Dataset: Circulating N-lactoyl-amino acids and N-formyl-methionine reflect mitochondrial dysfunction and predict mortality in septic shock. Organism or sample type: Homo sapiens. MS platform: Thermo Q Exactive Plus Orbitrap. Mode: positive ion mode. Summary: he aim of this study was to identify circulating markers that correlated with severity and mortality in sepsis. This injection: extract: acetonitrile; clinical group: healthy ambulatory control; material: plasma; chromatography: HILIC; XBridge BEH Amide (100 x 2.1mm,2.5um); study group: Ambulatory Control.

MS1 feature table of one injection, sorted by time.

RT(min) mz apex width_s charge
7.68 164.921 8.3e4 64 -
7.68 226.905 3.7e4 49 -
7.68 274.911 3.6e4 62 -
7.70 250.892 5.7e4 64 -
7.70 226.988 3.9e4 67 -
7.70 202.886 3.8e4 47 -
7.81 188.140 6.0e5 9 1
7.83 279.686 5.6e4 22 2
7.86 174.124 1.7e5 20 -
7.86 361.020 7.5e4 50 -
7.86 242.908 5.4e4 30 -
7.88 289.151 7.2e4 12 -
7.90 221.150 5.2e4 9 -
7.94 186.912 1.0e5 48 -
7.94 204.134 6.0e4 8 -
7.94 164.008 5.4e4 50 -
7.94 262.907 4.8e4 41 -
7.96 142.948 4.6e5 43 -
7.96 164.930 3.6e5 44 -
7.96 144.113 1.7e5 10 -
7.96 190.132 1.4e5 8 -
7.96 389.973 1.3e5 73 -
7.96 220.926 1.2e5 30 -
7.96 160.902 6.3e4 54 -
7.96 260.172 4.6e4 8 -
7.99 100.112 2.3e5 80 -
7.99 127.098 1.5e5 6 -
7.99 180.904 1.1e5 43 -
8.01 70.065 2.9e5 4 -
8.01 211.117 6.1e4 13 -
8.03 175.110 6.7e5 14 -
8.03 205.155 5.8e5 15 -
8.03 158.092 5.4e5 6 -
8.03 75.055 5.3e5 74 -
8.03 88.076 4.9e5 78 -
8.03 80.050 3.3e5 5 -
8.03 175.107 2.7e5 16 -
8.03 315.068 6.4e4 15 -
8.05 241.065 7.2e4 9 -
8.05 217.053 6.0e4 7 -
8.05 542.103 6.0e4 7 -
8.05 116.075 4.2e4 5 -
8.05 259.076 3.8e4 6 -
8.05 325.047 3.7e4 6 -
8.07 219.083 5.2e5 9 1
8.07 84.081 2.3e5 4 -
8.07 295.078 8.4e4 11 -
8.07 179.090 7.0e4 11 -
8.07 173.863 6.3e4 16 -
8.07 146.081 5.4e4 502 -
8.07 128.101 4.7e4 12 -
8.07 491.168 4.4e4 5 -
8.07 520.121 3.8e4 11 -
8.09 128.954 7.2e5 5 -
8.09 175.125 6.5e5 17 -
8.09 177.061 2.5e5 15 -
8.09 213.075 2.5e5 12 -
8.09 175.043 2.2e5 10 -
8.09 235.057 1.2e5 12 -
8.09 175.091 1.2e5 15 -
8.09 253.096 7.6e4 10 -
8.09 393.194 5.0e4 6 -
8.09 159.096 4.7e4 17 -
8.09 489.192 4.6e4 9 -
8.09 116.082 4.4e4 30 -
8.09 178.123 3.7e4 11 -
8.11 70.065 5.7e5 7 -
8.11 75.055 5.4e5 9 -
8.11 129.102 4.2e5 5 -
8.11 349.230 3.7e5 11 1
8.11 145.108 1.7e5 9 -
8.11 157.108 1.3e5 10 -
8.11 371.212 1.2e5 10 -
8.11 365.188 1.1e5 10 -
8.11 99.067 9.8e4 321 -
8.11 206.158 7.2e4 17 -
8.11 176.388 6.6e4 6 -
8.11 387.170 5.0e4 11 -
8.11 123.594 4.7e4 6 -
8.11 173.103 4.4e4 24 -
8.13 127.098 1.1e6 10 -
8.13 191.139 8.9e5 12 1
8.13 88.076 5.3e5 25 -
8.13 99.092 4.8e5 5 1
8.13 252.134 2.4e5 9 1
8.13 112.087 2.3e5 13 -
8.13 114.103 1.2e5 13 -
8.13 131.101 1.2e5 12 -
8.13 168.096 8.6e4 513 -
8.13 129.114 8.0e4 10 -
8.13 154.061 6.2e4 100 -
8.13 161.120 5.9e4 10 -
8.13 361.122 3.9e4 16 -
8.15 158.093 7.3e5 13 -
8.15 128.071 3.7e5 18 1
8.15 74.096 3.0e5 10 -
8.15 100.076 2.5e5 31 -
8.15 345.149 1.1e5 15 -
8.15 130.081 1.0e5 11 -
8.15 117.102 9.6e4 18 -
8.15 85.076 8.9e4 25 -
8.15 485.143 8.5e4 17 -
8.15 146.093 6.8e4 12 -
8.15 87.079 6.6e4 11 -
8.15 128.082 5.7e4 23 -
8.17 134.101 5.2e5 36 -
8.17 155.079 2.5e5 32 -
8.17 98.096 2.4e5 10 -
8.17 289.053 2.3e5 18 -
8.17 311.035 1.7e5 20 -
8.17 375.138 1.3e5 11 -
8.17 101.107 1.3e5 15 -
8.17 527.251 1.2e5 11 1
8.17 74.024 9.6e4 21 -
8.17 162.126 9.3e4 11 -
8.17 73.063 9.2e4 18 -
8.17 98.060 9.2e4 36 -
8.17 113.107 8.4e4 9 -
8.17 638.220 8.2e4 11 -
8.17 134.094 6.9e4 35 -
8.17 111.092 5.8e4 30 -
8.17 131.129 5.6e4 13 -
8.17 205.092 5.4e4 12 -
8.17 505.149 5.2e4 11 -
8.17 399.157 5.0e4 16 -
8.17 499.132 4.5e4 16 -
8.17 507.126 4.5e4 15 -
8.17 367.031 4.4e4 21 -
8.17 527.131 3.8e4 13 -
8.17 275.038 3.8e4 23 -
8.17 94.065 3.8e4 20 -
8.17 142.086 3.6e4 27 -
8.19 129.102 9.2e5 6 1
8.19 359.164 4.5e5 12 1
8.19 185.069 3.7e5 15 1
8.19 207.051 3.2e5 13 -
8.19 147.107 2.8e5 9 -
8.19 183.110 2.1e5 10 -
8.19 337.182 1.8e5 9 1
8.19 149.117 1.6e5 16 -
8.19 144.102 1.4e5 17 -
8.19 536.078 1.1e5 20 1
8.19 85.065 1.0e5 16 -
8.19 112.076 9.7e4 16 -
8.19 327.008 7.7e4 22 -
8.19 457.141 7.5e4 10 -
8.19 439.203 7.3e4 13 -
8.19 147.052 6.9e4 11 -
8.19 131.084 5.9e4 6 -
8.19 175.150 4.7e4 7 -
8.19 178.127 4.7e4 18 -
8.19 515.101 4.6e4 24 -
8.19 660.201 4.5e4 9 -
8.19 82.065 4.5e4 15 -
8.19 323.166 4.5e4 10 -
8.19 143.118 4.3e4 25 -
8.19 513.235 4.1e4 14 -
8.19 225.208 3.9e4 85 -
8.19 495.123 3.6e4 17 -
8.21 147.119 2.7e5 16 -
8.21 114.066 2.3e5 6 -
8.21 293.218 2.0e5 12 1
8.21 97.076 1.1e5 39 -
8.21 279.203 1.1e5 15 -
8.21 463.161 6.8e4 13 -
8.21 477.150 6.6e4 13 -
8.21 479.123 6.4e4 15 -
8.21 176.390 6.2e4 15 -
8.21 133.102 5.9e4 16 -
8.21 147.122 5.1e4 17 -
8.21 239.106 5.0e4 21 -
8.21 147.132 4.3e4 15 -
8.21 71.069 4.0e4 21 -
8.23 117.074 5.0e5 25 1
8.23 127.098 3.8e5 9 -
8.23 147.118 2.0e5 11 -
8.23 315.200 9.5e4 10 -
8.23 116.067 6.3e4 18 -
8.23 147.092 5.9e4 15 -
8.25 144.982 2.8e5 250 -
8.25 170.098 1.7e5 15 -
8.25 260.197 1.5e5 7 -
8.25 147.104 7.6e4 11 -
8.25 171.053 7.2e4 25 -
8.25 116.075 6.7e4 24 -
8.25 135.101 5.8e4 39 -
8.25 558.060 4.9e4 25 -
8.25 190.157 4.7e4 7 -
8.27 80.050 3.9e5 15 -
8.27 179.128 2.7e5 10 2
8.27 357.249 1.6e5 10 1
8.27 514.096 1.6e5 31 -
8.27 492.114 1.5e5 27 1
8.27 231.069 1.3e5 21 -
8.27 147.054 5.7e4 19 -
8.27 147.127 3.7e4 9 -
8.29 147.173 7.0e4 16 -
8.36 175.113 3.1e5 6 -
8.36 273.080 1.2e5 26 -
8.36 119.090 9.5e4 468 -
